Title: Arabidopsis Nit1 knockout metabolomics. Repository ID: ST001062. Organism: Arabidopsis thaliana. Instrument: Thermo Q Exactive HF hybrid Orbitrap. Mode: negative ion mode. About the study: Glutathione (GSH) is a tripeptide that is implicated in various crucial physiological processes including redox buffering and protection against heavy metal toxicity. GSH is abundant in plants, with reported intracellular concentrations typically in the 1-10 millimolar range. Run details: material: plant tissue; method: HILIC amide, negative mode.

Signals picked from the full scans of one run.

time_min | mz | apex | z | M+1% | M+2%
7.21 | 161.045 | 1.2e6 | - | - | -
7.21 | 87.007 | 3.0e5 | - | - | -
7.22 | 267.036 | 3.0e5 | 1 | 6 | -
7.22 | 469.208 | 2.9e5 | 1 | 24 | -
7.22 | 146.965 | 2.9e5 | - | - | -
7.23 | 464.073 | 1.3e6 | 1 | 19 | 11
7.23 | 85.028 | 3.1e5 | - | - | -
7.24 | 75.008 | 4.2e6 | - | - | -
7.24 | 129.975 | 3.1e5 | - | - | -
7.25 | 131.034 | 8.2e5 | - | - | -
7.25 | 146.965 | 4.9e5 | - | - | -
7.25 | 283.069 | 3.3e5 | - | - | -
7.25 | 326.147 | 2.9e5 | - | - | -
7.26 | 91.002 | 1.6e6 | - | - | -
7.27 | 215.103 | 4.6e5 | 1 | 11 | -
7.27 | 162.939 | 4.3e5 | - | - | -
7.28 | 155.009 | 1.2e6 | 1 | 5 | -
7.28 | 209.009 | 9.2e5 | 1 | 9 | -
7.28 | 111.019 | 6.8e5 | - | - | -
7.30 | 91.002 | 1.7e6 | 1 | 4 | -
7.30 | 129.018 | 5.6e5 | - | - | -
7.30 | 78.985 | 3.9e5 | - | - | -
7.31 | 148.043 | 2.6e6 | - | - | -
7.31 | 327.130 | 1.1e6 | 1 | 14 | -
7.31 | 239.020 | 5.6e5 | - | - | -
7.31 | 101.023 | 3.8e6 | - | - | -
7.31 | 128.958 | 3.4e6 | - | - | -
7.31 | 338.110 | 2.3e6 | - | - | -
7.31 | 340.125 | 2.1e6 | 1 | 13 | -
7.31 | 223.065 | 1.2e6 | - | - | -
7.31 | 116.034 | 4.9e5 | - | - | -
7.31 | 98.024 | 4.0e5 | - | - | -
7.31 | 227.020 | 3.1e5 | - | - | -
7.32 | 174.076 | 1.6e6 | 1 | 7 | -
7.32 | 100.932 | 7.8e5 | - | - | -
7.32 | 428.196 | 6.7e5 | 1 | 17 | -
7.32 | 201.088 | 6.6e5 | - | - | -
7.32 | 112.039 | 6.4e5 | - | - | -
7.32 | 248.133 | 5.3e5 | - | - | -
7.32 | 125.023 | 4.3e5 | - | - | -
7.32 | 147.065 | 4.0e5 | - | - | -
7.33 | 87.008 | 2.0e6 | - | - | -
7.34 | 403.125 | 1.5e6 | 1 | 19 | -
7.34 | 176.002 | 1.1e6 | - | - | -
7.34 | 85.028 | 1.0e6 | - | - | -
7.34 | 219.077 | 5.6e5 | - | - | -
7.34 | 384.097 | 3.7e5 | - | - | -
7.34 | 399.141 | 3.6e5 | - | - | -
7.35 | 129.018 | 1.0e6 | - | - | -
7.35 | 469.076 | 5.4e5 | - | - | -
7.35 | 63.991 | 3.6e5 | - | - | -
7.35 | 356.066 | 3.5e5 | - | - | -
7.35 | 248.078 | 3.2e5 | - | - | -
7.37 | 231.098 | 4.5e5 | - | - | -
7.37 | 214.072 | 4.1e5 | - | - | -
7.38 | 194.049 | 1.9e6 | - | - | -
7.38 | 163.024 | 1.5e6 | - | - | -
7.38 | 339.112 | 1.4e6 | 1 | 14 | -
7.38 | 374.112 | 8.3e5 | - | - | -
7.38 | 159.048 | 6.0e5 | - | - | -
7.38 | 344.099 | 5.8e5 | - | - | -
7.38 | 60.513 | 4.4e5 | - | - | -
7.38 | 226.035 | 3.3e5 | - | - | -
7.39 | 315.072 | 4.0e6 | 1 | 14 | -
7.39 | 131.034 | 3.9e6 | 1 | 6 | -
7.39 | 149.045 | 2.9e6 | - | - | -
7.39 | 87.008 | 2.5e6 | - | - | -
7.39 | 322.115 | 2.0e6 | 1 | 13 | -
7.39 | 299.099 | 1.2e6 | 1 | 11 | -
7.39 | 154.998 | 1.1e6 | 1 | 9 | -
7.39 | 244.119 | 1.1e6 | 1 | 15 | -
7.39 | 471.151 | 1.1e6 | 1 | 23 | -
7.39 | 95.013 | 9.7e5 | - | - | -
7.39 | 367.105 | 6.4e5 | 1 | 12 | -
7.39 | 495.136 | 5.7e5 | 1 | 22 | -
7.39 | 169.040 | 5.5e5 | - | - | -
7.39 | 73.028 | 4.5e5 | - | - | -
7.39 | 353.073 | 4.1e5 | - | - | -
7.39 | 264.073 | 4.0e5 | - | - | -
7.39 | 187.072 | 3.3e5 | - | - | -
7.39 | 97.028 | 2.9e5 | - | - | -
7.39 | 401.076 | 2.9e5 | - | - | -
7.40 | 85.028 | 2.0e6 | 1 | 6 | -
7.40 | 142.050 | 1.9e6 | - | - | -
7.40 | 233.030 | 1.0e6 | 1 | 9 | -
7.40 | 553.142 | 3.9e5 | - | - | -
7.41 | 162.048 | 7.8e5 | - | - | -
7.41 | 323.081 | 6.2e5 | 1 | 16 | -
7.41 | 72.016 | 4.7e5 | - | - | -
7.41 | 354.141 | 3.2e5 | - | - | -
7.41 | 388.125 | 2.9e5 | - | - | -
7.42 | 370.064 | 1.4e6 | 1 | 14 | -
7.42 | 95.013 | 9.6e5 | - | - | -
7.42 | 99.008 | 9.5e5 | - | - | -
7.42 | 223.025 | 6.2e5 | - | - | -
7.42 | 213.088 | 5.4e5 | - | - | -
7.43 | 87.008 | 2.4e6 | - | - | -
7.43 | 203.056 | 2.3e6 | 1 | 7 | -
7.43 | 226.065 | 9.9e5 | 1 | 25 | -
7.43 | 100.932 | 9.2e5 | - | - | -
7.43 | 125.023 | 8.0e5 | - | - | -
7.43 | 144.037 | 5.6e5 | 1 | 10 | -
7.43 | 179.011 | 4.5e5 | - | - | -
7.43 | 163.060 | 3.1e5 | - | - | -
7.43 | 114.027 | 8.6e5 | - | - | -
7.43 | 383.066 | 6.4e5 | - | - | -
7.43 | 179.065 | 5.8e5 | - | - | -
7.43 | 356.122 | 5.1e5 | - | - | -
7.43 | 337.151 | 3.3e5 | - | - | -
7.43 | 237.044 | 3.3e5 | - | - | -
7.43 | 242.066 | 3.2e5 | - | - | -
7.43 | 144.922 | 3.2e5 | - | - | -
7.43 | 327.130 | 3.0e5 | - | - | -
7.44 | 83.013 | 4.2e5 | - | - | -
7.45 | 128.034 | 3.0e6 | - | - | -
7.45 | 181.059 | 9.3e5 | - | - | -
7.45 | 179.047 | 5.8e5 | - | - | -
7.45 | 179.098 | 5.5e5 | - | - | -
7.45 | 102.027 | 3.1e5 | - | - | -
7.45 | 340.125 | 2.8e6 | 1 | 14 | 1
7.45 | 89.038 | 3.4e5 | - | - | -
7.46 | 179.014 | 3.4e5 | - | - | -
7.48 | 131.034 | 3.1e6 | - | - | -
7.48 | 173.008 | 2.1e6 | - | - | -
7.48 | 114.027 | 6.0e5 | - | - | -
7.48 | 194.056 | 4.1e5 | - | - | -
7.48 | 160.007 | 3.6e5 | - | - | -
7.48 | 146.965 | 9.6e5 | - | - | -
7.48 | 95.013 | 7.7e5 | - | - | -
7.49 | 313.114 | 3.3e6 | 1 | 13 | 1
7.49 | 341.109 | 1.1e6 | 1 | 14 | -
7.49 | 129.975 | 6.9e5 | - | - | -
7.50 | 373.118 | 3.4e6 | 1 | 10 | -
7.50 | 142.998 | 2.7e6 | 1 | 6 | -
7.50 | 163.024 | 1.6e6 | - | - | -
7.50 | 358.099 | 1.5e6 | - | - | -
7.50 | 283.078 | 1.2e6 | 1 | 8 | -
7.50 | 99.008 | 1.2e6 | - | - | -
7.50 | 202.072 | 1.1e6 | 1 | 9 | -
7.50 | 330.104 | 6.4e5 | 1 | 20 | -
7.50 | 352.125 | 6.1e5 | 1 | 17 | -
7.50 | 368.120 | 5.2e5 | - | - | -
7.50 | 267.109 | 3.0e5 | - | - | -
7.50 | 256.059 | 2.9e5 | - | - | -
7.50 | 326.125 | 2.8e5 | - | - | -
7.51 | 91.002 | 1.7e6 | - | - | -
7.51 | 144.077 | 5.2e5 | - | - | -
7.51 | 209.060 | 2.8e5 | - | - | -
7.52 | 226.996 | 2.5e6 | 1 | 7 | 31
7.52 | 191.019 | 2.3e6 | 1 | 7 | -
7.52 | 129.018 | 1.8e6 | 1 | 6 | -
7.52 | 299.077 | 1.3e6 | 1 | 14 | -
7.52 | 501.162 | 1.1e6 | 1 | 23 | -
7.52 | 207.029 | 1.0e6 | 1 | 11 | 11
7.52 | 303.036 | 9.4e5 | 1 | 16 | -
7.52 | 159.065 | 9.2e5 | - | - | -
7.52 | 103.002 | 6.3e5 | - | - | -
7.52 | 231.931 | 6.2e5 | - | - | -
7.52 | 189.059 | 5.9e5 | 1 | 15 | -
7.52 | 518.045 | 5.4e5 | 1 | 15 | 12
7.52 | 534.019 | 5.2e5 | - | - | -
7.52 | 352.140 | 4.9e5 | 1 | 21 | -
7.52 | 387.094 | 4.2e5 | - | - | -
7.52 | 249.062 | 3.7e5 | - | - | -
7.52 | 513.209 | 3.2e5 | 1 | 34 | -
7.52 | 116.927 | 3.1e5 | - | - | -
7.52 | 317.124 | 3.1e5 | - | - | -
7.53 | 223.025 | 2.1e6 | 1 | 8 | -
7.53 | 91.002 | 1.5e6 | - | - | -
7.53 | 88.987 | 1.2e6 | - | - | -
7.53 | 313.093 | 9.1e5 | - | - | -
7.53 | 209.009 | 5.2e5 | - | - | -
7.53 | 325.057 | 4.8e5 | - | - | -
7.53 | 197.009 | 4.4e5 | - | - | -
7.53 | 362.073 | 4.4e5 | 1 | 17 | -
7.53 | 241.047 | 4.1e5 | - | - | -
7.53 | 339.072 | 3.4e5 | - | - | -
7.53 | 135.044 | 2.9e5 | - | - | -
7.54 | 272.063 | 2.4e6 | 1 | 8 | -
7.54 | 236.005 | 1.1e6 | 1 | 6 | -
7.54 | 175.060 | 6.5e5 | 1 | 9 | -
7.54 | 245.043 | 5.2e5 | - | - | -
7.55 | 160.061 | 1.5e6 | 1 | 7 | -
7.55 | 147.029 | 1.2e6 | - | - | -
7.55 | 146.965 | 1.1e6 | - | - | -
7.55 | 172.061 | 9.4e5 | 1 | 7 | -
7.55 | 238.036 | 6.0e5 | - | - | -
7.55 | 352.125 | 4.9e5 | 1 | 23 | -
7.55 | 359.099 | 4.2e5 | - | - | -
7.57 | 234.023 | 5.5e5 | - | - | -
7.59 | 248.960 | 2.6e6 | - | - | -
7.59 | 87.007 | 2.2e6 | - | - | -
7.59 | 180.972 | 2.0e6 | - | - | -
7.59 | 316.948 | 1.4e6 | - | - | -
7.59 | 384.936 | 6.0e5 | - | - | -
7.59 | 452.923 | 5.4e5 | - | - | -
7.59 | 184.058 | 4.9e5 | - | - | -
7.59 | 520.911 | 2.8e5 | - | - | -
7.60 | 504.029 | 3.9e6 | 1 | 18 | 12
7.60 | 181.071 | 3.4e6 | 1 | 6 | -
